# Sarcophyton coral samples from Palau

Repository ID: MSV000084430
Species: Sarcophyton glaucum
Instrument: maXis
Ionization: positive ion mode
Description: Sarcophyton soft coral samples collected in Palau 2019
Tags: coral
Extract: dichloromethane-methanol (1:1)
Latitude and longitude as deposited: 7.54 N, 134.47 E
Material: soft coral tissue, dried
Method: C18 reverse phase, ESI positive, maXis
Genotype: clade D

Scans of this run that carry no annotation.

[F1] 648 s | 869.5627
mz,intensity
104.077,5
132.076,3
177.144,1
356.181,1
373.193,1
531.236,2
533.246,2
534.267,1
544.359,1
591.259,45
592.264,26
593.275,14
594.275,2
595.275,1
685.612,1
855.630,1
865.627,1
865.687,1
866.594,1
866.643,1
867.650,4
869.562,100

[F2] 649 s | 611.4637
mz,intensity
147.040,7
149.022,5
167.033,6
221.066,13
239.077,15
266.981,6
281.038,8
284.996,17
285.999,6
299.050,13
355.060,53
355.216,40
356.062,12
356.221,8
357.059,15
418.988,6
489.047,4
608.477,4
608.668,6
609.349,6
609.480,12
611.464,100

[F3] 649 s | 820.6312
mz,intensity
759.542,1
817.602,1
817.676,1
818.606,1
820.631,100

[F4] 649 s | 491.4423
mz,intensity
81.036,5
83.014,7
85.067,13
95.018,8
107.054,4
113.066,11
133.075,8
135.090,5
137.068,5
147.090,7
151.088,18
161.109,4
165.104,66
166.107,5
179.124,12
221.172,6
235.189,100
236.190,21
249.169,15
253.200,31
489.354,5
489.412,5

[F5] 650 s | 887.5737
mz,intensity
503.238,1
515.242,2
531.238,11
532.241,4
548.240,4
549.249,7
550.252,3
559.233,8
560.237,3
590.250,2
591.260,100
592.264,41
593.267,9
594.271,2
608.263,12
609.271,46
610.274,17
611.278,4
869.563,11
870.565,7
871.569,2
887.574,24

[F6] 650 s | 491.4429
mz,intensity
69.033,3
80.997,4
81.035,5
85.063,4
95.016,7
95.052,5
107.055,4
113.066,5
119.055,4
123.088,4
125.065,3
133.075,5
137.070,7
147.090,9
151.086,21
165.104,32
179.122,11
217.180,6
235.189,100
236.194,17
249.170,14
253.201,21

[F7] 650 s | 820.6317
mz,intensity
128.117,1
329.146,1
339.185,1
359.212,1
361.269,1
383.354,1
407.193,1
431.195,1
539.264,1
545.426,1
635.541,1
692.619,1
755.568,1
759.536,4
760.545,2
763.518,1
817.514,1
817.606,3
817.685,1
818.607,4
818.735,1
820.631,100

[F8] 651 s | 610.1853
mz,intensity
73.011,8
147.040,7
149.019,13
167.033,12
221.067,19
239.078,35
240.079,6
266.984,14
281.037,14
284.997,38
285.999,7
299.050,38
300.050,9
301.048,5
344.969,5
355.061,100
356.061,36
357.058,19
400.978,11
415.032,8
418.989,14
419.988,5

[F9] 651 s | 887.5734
mz,intensity
515.240,2
531.238,12
532.239,4
533.247,2
548.242,4
549.247,9
550.251,3
559.232,10
560.235,3
590.252,3
591.259,100
592.263,40
593.266,10
594.272,2
608.262,15
609.270,48
610.273,18
611.275,3
869.562,10
870.567,7
871.570,2
887.573,24

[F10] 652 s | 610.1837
mz,intensity
73.011,7
147.040,8
149.020,18
167.033,12
221.067,23
222.066,6
239.078,35
266.985,15
281.037,13
284.996,30
285.998,7
286.997,6
299.049,28
300.049,10
355.061,100
356.060,25
357.058,19
400.978,13
415.029,8
418.988,12
607.471,6
608.673,8

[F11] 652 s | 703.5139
mz,intensity
95.056,1
175.123,2
177.139,1
255.199,3
286.127,1
293.081,1
304.141,2
309.118,1
311.256,1
322.159,1
350.152,2
409.374,1
434.287,1
462.276,1
479.257,3
591.385,14
592.389,5
593.390,2
638.555,1
700.560,2
701.565,5
703.514,100

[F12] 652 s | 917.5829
mz,intensity
197.057,5
551.264,100
552.265,40
553.271,15
560.206,12
561.210,11
577.201,5
578.203,5
607.248,5
637.219,5
638.277,5
639.281,47
640.285,19
641.260,15
830.565,7
831.589,9
886.553,9
913.740,5
914.715,9
915.603,7
915.691,12
917.586,46
